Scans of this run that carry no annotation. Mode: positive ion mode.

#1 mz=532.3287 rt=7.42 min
Mass	Intensity %
102.0915	18
146.1149	3
184.0777	3
311.2941	100
312.2981	31
313.2982	3
408.3429	7
409.3546	3
532.3286	37

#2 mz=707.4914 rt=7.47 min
Mass	Intensity %
184.0744	26
311.2964	10
312.2977	2
504.2659	4
628.2483	3
707.4918	100

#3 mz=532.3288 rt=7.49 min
Mass	Intensity %
102.0920	11
311.2959	100
312.2993	24
313.3012	2
408.3451	7
532.3280	29

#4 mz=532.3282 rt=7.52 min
Mass	Intensity %
102.0917	11
206.0705	3
311.2960	100
312.2995	25
313.2985	3
408.3462	6
532.3285	31

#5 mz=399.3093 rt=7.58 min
Mass	Intensity %
217.1092	1
297.2805	2
298.2798	1
311.2977	2
317.1800	1
336.1973	1
399.3094	100

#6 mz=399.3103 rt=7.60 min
Mass	Intensity %
175.0155	4
176.0327	2
231.0764	3
297.2777	6
303.1855	3
311.2938	15
312.3001	5
399.3101	100

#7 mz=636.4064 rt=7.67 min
Mass	Intensity %
142.9381	9
184.0743	15
204.0309	16
255.2304	5
283.2638	6
311.2952	80
312.2985	21
313.3023	4
368.3528	11
369.3563	6
510.2855	20
511.2891	8
634.2645	39
636.4059	100

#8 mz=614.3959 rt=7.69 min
Mass	Intensity %
102.0914	12
222.0429	5
311.2946	46
312.3000	8
408.3467	6
409.3503	4
532.2656	4
532.3284	65
533.3320	18
534.2845	6
534.3299	10
611.3926	3
614.3947	100

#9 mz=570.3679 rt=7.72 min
Mass	Intensity %
177.1129	1
184.0732	1
567.3497	2
567.8577	2
568.3688	2
570.3677	100

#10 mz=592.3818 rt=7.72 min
Mass	Intensity %
184.0768	3
244.0838	5
311.2961	100
312.2986	23
313.3070	2
510.3454	6
567.2822	5
589.4212	2
592.3809	42

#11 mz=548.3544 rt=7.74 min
Mass	Intensity %
89.0611	1
104.1095	1
133.0871	1
144.0792	2
177.1092	1
184.0748	4
335.1840	1
426.8321	1
487.2938	1
545.3472	3
545.8565	1
546.3509	3
548.3552	100

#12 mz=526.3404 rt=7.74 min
Mass	Intensity %
133.0851	3
177.1139	1
184.0756	4
325.3076	1
341.3040	2
377.2153	1
506.3792	1
523.3333	2
523.5951	1
523.8378	3
524.3374	2
526.3423	100

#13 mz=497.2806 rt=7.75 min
Mass	Intensity %
184.0743	8
212.0613	4
311.2966	5
341.3109	4
441.2177	21
442.2214	15
497.2803	100

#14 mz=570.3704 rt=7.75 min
Mass	Intensity %
392.8546	5
567.2834	7
570.3661	100

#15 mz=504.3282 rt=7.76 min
Mass	Intensity %
133.0869	3
218.9936	2
311.2925	1
475.2162	2
501.3204	3
501.3600	2
501.8190	6
502.3315	2
502.8193	1
504.3297	100

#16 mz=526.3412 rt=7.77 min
Mass	Intensity %
89.0634	2
184.0750	4
311.1938	3
325.3103	2
341.3099	4
478.3435	2
523.3317	5
523.6027	5
523.8397	3
524.3438	2
526.3425	100

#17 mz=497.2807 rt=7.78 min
Mass	Intensity %
184.0723	9
311.2910	6
371.2583	4
441.2177	26
442.2227	7
497.2792	100

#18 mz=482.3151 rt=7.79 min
Mass	Intensity %
85.0288	4
89.0577	2
133.0888	2
144.0774	3
184.0756	2
251.0771	2
479.3050	7
479.8111	5
480.3364	2
480.4108	3
482.3160	100

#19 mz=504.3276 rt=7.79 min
Mass	Intensity %
475.2071	5
501.3241	7
501.8253	4
504.3265	100

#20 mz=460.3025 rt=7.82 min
Mass	Intensity %
457.2907	10
457.7915	10
460.3036	100

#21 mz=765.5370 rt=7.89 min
Mass	Intensity %
184.0748	12
625.5247	2
762.4688	1
763.4724	1
765.5389	100

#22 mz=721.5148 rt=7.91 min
Mass	Intensity %
125.0002	1
184.0762	29
185.0784	2
343.1993	2
361.2823	1
506.3640	1
542.5027	1
666.4943	2
719.4464	2
721.5152	100

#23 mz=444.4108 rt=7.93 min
Mass	Intensity %
311.2997	100
312.3024	23
313.3063	3
444.4116	10

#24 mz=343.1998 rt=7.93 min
Mass	Intensity %
115.9784	2
123.0140	7
128.9872	2
129.9940	3
141.0262	2
146.9958	4
148.0063	2
155.0425	3
166.0328	3
169.0596	3
171.0360	2
177.0447	2
181.0560	4
201.0477	5
211.0677	5
217.0792	3
223.0667	3
229.0800	4
263.0987	2
343.1987	100

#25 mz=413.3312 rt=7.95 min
Mass	Intensity %
311.2449	2
311.3000	99
312.3027	20
313.3051	2
367.2008	4
413.3300	100

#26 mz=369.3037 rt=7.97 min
Mass	Intensity %
311.3000	23
312.3029	6
337.2064	5
367.1989	10
369.3036	100

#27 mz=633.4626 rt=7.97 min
Mass	Intensity %
337.2079	3
349.2170	2
350.2276	2
353.2726	2
495.4095	2
506.3676	2
631.3648	4
633.4644	100

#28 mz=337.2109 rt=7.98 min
Mass	Intensity %
140.9857	5
151.0112	3
157.0204	7
167.0020	3
169.0191	5
174.9937	8
176.9890	4
187.0079	4
189.0101	11
191.0078	5
319.2015	13
337.2115	100

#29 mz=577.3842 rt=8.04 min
Mass	Intensity %
109.1033	1
133.0891	1
144.0784	1
184.0784	1
333.1976	1
337.2056	1
351.1898	1
369.2028	2
387.2076	3
426.3319	1
426.8204	1
437.7870	1
478.3363	1
506.3687	3
507.3725	1
574.3786	2
574.8753	1
575.4257	1
577.3842	100

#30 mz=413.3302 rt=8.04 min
Mass	Intensity %
184.0749	2
311.2586	2
311.3012	54
312.3039	8
369.2126	6
413.3315	100

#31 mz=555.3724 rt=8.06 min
Mass	Intensity %
86.0985	1
89.0610	1
133.0857	3
144.0794	1
188.1068	1
337.2092	2
339.2239	1
377.2166	1
419.1935	2
506.3736	1
552.3565	2
552.8669	1
553.2628	37
553.3684	1
555.3708	100

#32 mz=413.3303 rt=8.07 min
Mass	Intensity %
86.0974	2
136.9338	2
311.3001	66
312.3050	16
413.3305	100

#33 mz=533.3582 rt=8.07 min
Mass	Intensity %
119.0881	2
133.0895	2
177.1143	1
465.2553	1
530.3451	2
530.8558	2
531.3576	1
533.3579	100

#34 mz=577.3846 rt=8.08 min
Mass	Intensity %
119.0894	6
144.0809	4
184.0762	8
337.2115	15
369.2071	7
387.2119	12
437.7850	7
506.3679	15
574.3788	8
575.4162	4
577.3833	100

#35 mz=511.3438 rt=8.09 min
Mass	Intensity %
89.0623	1
133.0890	2
144.0801	1
184.0764	1
264.2761	1
362.2696	2
362.7660	2
371.2685	5
371.7711	3
380.2734	2
478.3435	1
508.3304	2
508.8312	1
511.3436	100

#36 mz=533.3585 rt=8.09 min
Mass	Intensity %
119.0876	3
311.3022	2
313.2077	1
337.2120	1
339.3244	1
465.2452	7
530.3452	5
530.8536	3
531.3024	1
531.3624	2
533.3574	100

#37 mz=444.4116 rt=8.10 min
Mass	Intensity %
132.1049	3
176.9966	5
311.3014	100
312.3030	21
337.2114	2
340.3397	4
444.4127	13

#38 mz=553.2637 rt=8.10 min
Mass	Intensity %
184.0784	4
241.9780	4
339.2279	8
357.2475	5
413.3168	3
413.8247	4
419.1902	7
478.3351	4
506.3661	9
553.2665	100

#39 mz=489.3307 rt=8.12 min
Mass	Intensity %
133.0865	2
144.0802	2
148.9989	1
184.0748	1
330.8920	1
337.2137	2
486.3212	4
487.2971	2
487.3689	2
489.3296	100

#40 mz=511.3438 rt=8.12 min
Mass	Intensity %
184.0739	3
258.0447	3
264.2726	4
362.2618	6
362.7720	4
371.2707	8
371.7691	8
380.2767	6
508.3423	4
508.8387	3
511.3438	100

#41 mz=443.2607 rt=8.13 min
Mass	Intensity %
132.1045	5
176.9959	17
311.2997	100
312.3053	13
337.2090	4
339.2282	6
339.3367	4
443.2572	42

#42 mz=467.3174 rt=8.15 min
Mass	Intensity %
98.9855	3
127.0174	3
155.0146	3
341.3123	8
464.3042	5
464.8095	6
465.2429	52
465.3144	4
467.3164	100

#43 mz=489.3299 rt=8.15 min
Mass	Intensity %
149.0014	10
184.0764	5
220.9395	6
223.0362	4
487.3268	5
489.3298	100

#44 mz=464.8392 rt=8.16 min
Mass	Intensity %
85.1053	30
98.9868	43
155.0131	87
165.0954	34
183.0454	52
341.3136	100
463.2909	33

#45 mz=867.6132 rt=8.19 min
Mass	Intensity %
184.0785	17
605.5714	2
606.5626	1
812.5300	1
864.5372	1
865.4882	1
867.6135	100

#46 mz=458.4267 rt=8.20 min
Mass	Intensity %
85.0301	7
109.1049	3
144.1035	4
339.2841	5
339.3315	100
340.3336	37
341.3355	6
456.4135	11
458.4252	13

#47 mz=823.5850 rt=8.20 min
Mass	Intensity %
184.0764	17
185.0793	1
820.5236	1
821.5601	1
823.5866	100

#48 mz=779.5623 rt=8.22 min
Mass	Intensity %
146.9834	1
184.0768	10
779.5618	100

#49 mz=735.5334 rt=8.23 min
Mass	Intensity %
184.0771	17
185.0807	1
735.5345	100

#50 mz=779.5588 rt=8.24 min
Mass	Intensity %
146.9861	2
184.0361	2
184.0763	21
465.2433	2
573.4929	1
725.5778	2
776.4855	3
779.5606	100

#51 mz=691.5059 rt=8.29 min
Mass	Intensity %
184.0783	12
280.1962	10
311.2997	4
549.4184	2
688.4991	2
689.4421	2
691.5057	100

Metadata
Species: Mus musculus
MS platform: impact
Preparation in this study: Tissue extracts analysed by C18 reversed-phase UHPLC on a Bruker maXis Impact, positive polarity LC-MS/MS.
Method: C18 RP-UHPLC positive maXis Impact
Material: cervix
Treatment: Trichomonas colonization
